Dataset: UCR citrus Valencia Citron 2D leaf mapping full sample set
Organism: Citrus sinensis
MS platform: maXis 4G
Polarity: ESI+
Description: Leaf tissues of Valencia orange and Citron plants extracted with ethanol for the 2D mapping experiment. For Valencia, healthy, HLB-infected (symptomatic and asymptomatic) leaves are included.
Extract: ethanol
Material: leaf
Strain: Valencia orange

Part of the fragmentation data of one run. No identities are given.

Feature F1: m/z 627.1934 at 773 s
627.1947 100
625.2341 11
373.1018 11
235.1230 10
223.0641 7
365.1500 7
623.5345 7
447.1190 7
225.0351 6
607.0518 6

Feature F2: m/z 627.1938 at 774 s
627.1976 100
225.0567 17
87.9777 15
227.0483 14
352.2419 11
609.0448 11
625.6282 11
293.1248 10
323.2085 10
291.1265 9

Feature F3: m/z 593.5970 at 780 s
593.6021 100
310.3126 82
327.3413 36
311.3148 19
309.3252 15
590.4224 7
313.2815 7
338.3424 7
574.7144 7
283.2822 6

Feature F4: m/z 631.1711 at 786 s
631.1678 100
373.0927 14
287.0100 10
224.0647 9
299.0581 8
447.1136 8
203.9004 6
207.0308 6
297.0770 5
628.0742 5

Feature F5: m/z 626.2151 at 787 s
299.0641 100
355.0695 61
225.0433 53
227.0416 36
371.1061 35
445.1193 32
283.0324 29
223.0555 29
266.9993 29
356.0739 27

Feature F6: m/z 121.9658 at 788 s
121.9656 100
82.9323 4

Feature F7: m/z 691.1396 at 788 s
691.1379 100
357.0777 37
299.0598 23
373.1087 17
371.0955 17
372.1086 15
432.7620 14
285.0032 12
225.0465 12
689.4928 11

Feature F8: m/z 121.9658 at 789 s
121.9654 100
98.9449 5
114.9785 4

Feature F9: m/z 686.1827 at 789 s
299.0627 100
371.1029 71
223.0591 50
372.1019 47
225.0391 40
355.0500 32
300.0622 32
285.0209 26
356.0623 23
227.0461 21

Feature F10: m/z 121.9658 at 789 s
121.9653 100
103.9563 4

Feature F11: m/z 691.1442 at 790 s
691.1366 100
190.9026 16
223.0643 16
297.0832 12
227.0395 11
225.0431 11
298.0922 10
224.0703 10
357.0633 9
301.0527 9

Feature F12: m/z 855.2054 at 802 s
855.2056 100
371.0997 18
372.1043 10
355.0720 9
373.0966 8
357.0673 8
356.0674 6
299.0602 6
225.0438 6
223.0650 6

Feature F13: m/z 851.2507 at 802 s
355.0690 100
299.0622 94
371.1006 82
225.0406 62
359.0299 48
445.1175 35
285.0095 32
356.0695 32
357.0658 31
223.0628 30

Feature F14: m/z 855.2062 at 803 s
855.2063 100
371.1031 21
355.0714 16
372.1013 15
373.1006 11
447.1195 7
299.0620 7
297.0819 6
359.0275 6
223.0637 6

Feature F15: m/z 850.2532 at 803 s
299.0626 100
355.0714 85
285.0097 77
371.0998 63
225.0422 46
359.0243 43
223.0636 41
445.1205 41
808.0048 36
356.0725 34

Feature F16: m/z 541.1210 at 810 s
541.1199 100
301.0596 7
521.1338 5
505.1127 4
536.1567 4
538.1620 3
300.0657 3
522.1336 3
537.1644 2
299.0440 2

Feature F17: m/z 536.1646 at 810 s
299.0626 100
503.1052 52
167.0565 48
300.0617 39
504.1037 34
359.0271 29
505.1028 26
149.0447 26
344.9799 26
345.9713 23

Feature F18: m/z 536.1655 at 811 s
299.0616 100
167.0555 25
503.1091 24
415.0362 22
149.0450 21
300.0671 19
344.9795 19
504.1069 15
281.0510 15
521.1411 13

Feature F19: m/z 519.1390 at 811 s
299.0636 100
300.0606 29
281.0508 28
344.9747 26
225.0438 22
167.0557 22
239.0899 13
149.0441 12
504.1152 12
237.9975 12

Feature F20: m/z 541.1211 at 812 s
541.1220 100
505.1057 4
506.1061 4
301.0593 4
521.1367 3
299.0664 3
522.1384 3
507.0981 2
539.1625 2
538.1727 2

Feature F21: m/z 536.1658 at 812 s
299.0624 100
300.0648 42
167.0559 33
281.0530 28
149.0441 28
301.0603 25
344.9742 23
503.1053 22
239.0959 20
519.1369 19

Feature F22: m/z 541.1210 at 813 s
541.1224 100
505.1116 6
300.0594 5
299.0659 4
301.0561 4
417.0292 3
521.1303 3
538.1692 3
168.0689 2
506.1023 2

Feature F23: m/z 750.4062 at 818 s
709.3818 100
710.3876 46
711.3780 37
712.3847 14
693.3490 12
694.3563 10
695.3418 7
696.3765 6
219.0871 5
472.1611 5

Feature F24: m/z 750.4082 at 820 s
709.3801 100
711.3810 48
710.3857 34
712.3799 22
693.3476 10
695.3467 4
219.0947 4
637.2875 3
655.3300 3
713.3879 2

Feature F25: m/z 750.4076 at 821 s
709.3815 100
711.3836 48
710.3846 46
712.3827 18
693.3417 11
695.3421 7
471.1530 5
713.3867 4
694.3552 3
219.0950 3

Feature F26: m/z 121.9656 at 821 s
121.9645 100
80.9390 3

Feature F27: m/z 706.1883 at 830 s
706.1911 100
287.0197 18
225.0518 15
301.0590 15
300.0822 14
299.0652 12
372.1006 11
373.1230 11
226.0424 10
579.9784 9

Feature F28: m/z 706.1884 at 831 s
706.1901 100
371.1002 15
227.0308 14
226.0386 12
223.0670 12
355.0632 12
356.0743 11
361.0202 11
285.0130 9
579.9741 9

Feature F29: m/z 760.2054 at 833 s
371.1026 100
225.0464 66
355.0766 59
223.0632 52
299.0607 43
281.0541 23
372.1012 22
429.0941 21
300.0703 19
301.0617 19

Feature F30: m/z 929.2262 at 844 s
929.2246 100
371.0983 14
372.1034 10
355.0788 8
373.1044 7
225.0422 7
285.0094 7
445.1109 6
301.0638 6
447.1136 6

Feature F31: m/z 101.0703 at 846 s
101.0712 100
89.5005 14

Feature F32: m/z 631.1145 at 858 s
631.1139 100
355.0672 17
517.9163 16
490.0872 14
184.9788 11
313.1607 11
412.9318 10
317.8906 10
386.9424 10
585.4023 10

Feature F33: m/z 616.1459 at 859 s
357.0682 100
613.1847 92
616.1453 86
358.0708 74
301.0591 49
356.0718 48
287.0069 43
299.0621 41
614.1810 38
285.0082 33

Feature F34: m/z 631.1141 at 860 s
631.1130 100
87.9759 8
407.1725 6
559.5084 6
90.9767 6
251.1099 6
355.0679 5
173.9963 5
80.9477 4
360.3748 4

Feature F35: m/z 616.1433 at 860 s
613.1882 100
357.0686 81
616.1390 78
358.0680 70
356.0711 37
614.1829 36
359.0677 35
240.0911 34
355.0713 34
299.0608 30

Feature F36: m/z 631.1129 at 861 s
631.1066 100
261.0660 22
438.9838 17
152.9641 16
173.9871 15
226.9504 15
372.2157 14
629.3885 14
536.8621 14
430.9666 12

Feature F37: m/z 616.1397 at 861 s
613.1831 100
614.1769 97
357.0665 92
359.0620 70
356.0696 69
616.1442 61
358.0645 58
300.0581 50
167.0576 48
240.0928 47

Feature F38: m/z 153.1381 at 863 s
153.1402 100
110.0733 12
124.0846 7
135.0752 5

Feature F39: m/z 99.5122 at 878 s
97.0091 100
88.0030 35
98.0059 19
89.0035 8
83.0835 5
79.9963 3
74.9363 2
92.9503 2

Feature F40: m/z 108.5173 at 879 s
98.0139 100
106.0150 24
97.0071 23
107.0169 20
89.0080 18
98.0681 11
98.9511 11
88.0044 9
106.9921 5

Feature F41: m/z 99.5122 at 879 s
97.0091 100
88.0044 28
98.0066 22
89.0034 10
78.9989 4
74.9352 3
93.0007 3

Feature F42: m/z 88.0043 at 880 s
86.5045 100
86.6498 23
87.0060 18

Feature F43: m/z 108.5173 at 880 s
98.0121 100
97.0088 54
106.0136 42
96.0093 31
107.0143 21
76.0086 16
87.0070 15
89.0069 15
98.9520 14
88.0043 14

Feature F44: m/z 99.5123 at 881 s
97.0092 100
88.0035 40
98.0079 19
89.0016 5
78.9980 3
87.0031 2
74.9347 2

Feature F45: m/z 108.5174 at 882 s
87.0036 100
98.0118 96
96.0101 64
97.0089 52
106.0179 18
77.9973 18
80.9326 18
77.0015 18
104.0367 16
95.0070 15

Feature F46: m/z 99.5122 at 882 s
97.0100 100
88.0040 67
98.0061 27
87.0044 11
96.0094 10
74.9348 8
89.0029 8
79.9943 7
78.9985 6
92.9455 4

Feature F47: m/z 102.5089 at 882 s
88.0232 100
97.0293 45
79.0172 13
91.0027 4
90.0064 2
99.0128 2

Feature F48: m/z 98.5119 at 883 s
87.0034 100
96.0095 81
97.0096 73
88.0053 36
92.9502 7
93.0011 5
91.9473 4
82.9977 4
86.0079 3
77.9981 3

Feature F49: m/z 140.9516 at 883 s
140.9505 100
113.9636 6
131.9745 6
98.9753 6
89.9429 6
112.9643 5
128.9525 5
130.0219 5
135.9915 5
131.9515 5

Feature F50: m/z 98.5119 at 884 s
96.0094 100
87.0038 84
97.0092 22
88.0049 17
77.9988 7
86.0065 4
90.9481 3
77.0048 3
96.9870 2
79.0183 2

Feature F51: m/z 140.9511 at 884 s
140.9505 100
113.9659 12
90.9479 10
131.9699 10
136.9538 8
128.9498 8
101.9514 6
125.9583 4
107.9727 4
100.9368 4

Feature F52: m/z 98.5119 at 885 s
96.0097 100
87.0040 93
77.9992 12
97.0100 11
88.0042 9
95.0106 4

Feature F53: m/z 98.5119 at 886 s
87.0034 100
96.0096 90
97.0090 22
77.9993 6
86.0052 6
90.9477 5
88.0048 5
78.9989 3
94.0306 2

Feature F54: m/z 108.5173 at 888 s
87.0045 100
96.0085 84
95.0113 41
77.9978 28
86.0040 21
106.0355 20
82.9973 19
105.0149 19
97.0297 15
88.0240 11

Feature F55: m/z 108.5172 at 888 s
87.0043 100
96.0088 84
95.0105 42
86.0091 38
106.0331 14
99.9459 14
104.0166 14
77.9966 13
97.0284 13
97.9895 12

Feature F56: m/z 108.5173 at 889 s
96.0097 100
87.0038 90
86.0069 58
95.0098 40
97.0296 21
106.0341 12
98.0144 9
99.9493 9
105.0150 9
87.9591 8

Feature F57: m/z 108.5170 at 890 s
87.0035 100
96.0081 70
86.0057 25
95.0120 20
97.0278 20
78.0032 10
88.8808 7
104.0191 7
98.9509 6
106.0327 5

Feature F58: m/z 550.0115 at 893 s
526.9877 100
527.4955 46
115.9567 27
133.9689 20
526.0031 16
519.0049 12
498.4880 12
487.7171 11
470.9960 10
330.9555 9

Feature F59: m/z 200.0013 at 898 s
128.9499 100
135.9443 40
177.9551 36
146.9633 36
153.9576 34
136.9581 34
176.9713 28
155.9745 26
159.9670 25
158.9568 23

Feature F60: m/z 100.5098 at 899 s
87.0036 100
96.0109 26
78.0007 20
90.9474 16
81.9562 10
88.9996 7
95.9890 6
98.0089 6
91.9474 6

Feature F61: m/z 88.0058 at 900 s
77.9963 100
86.0083 45
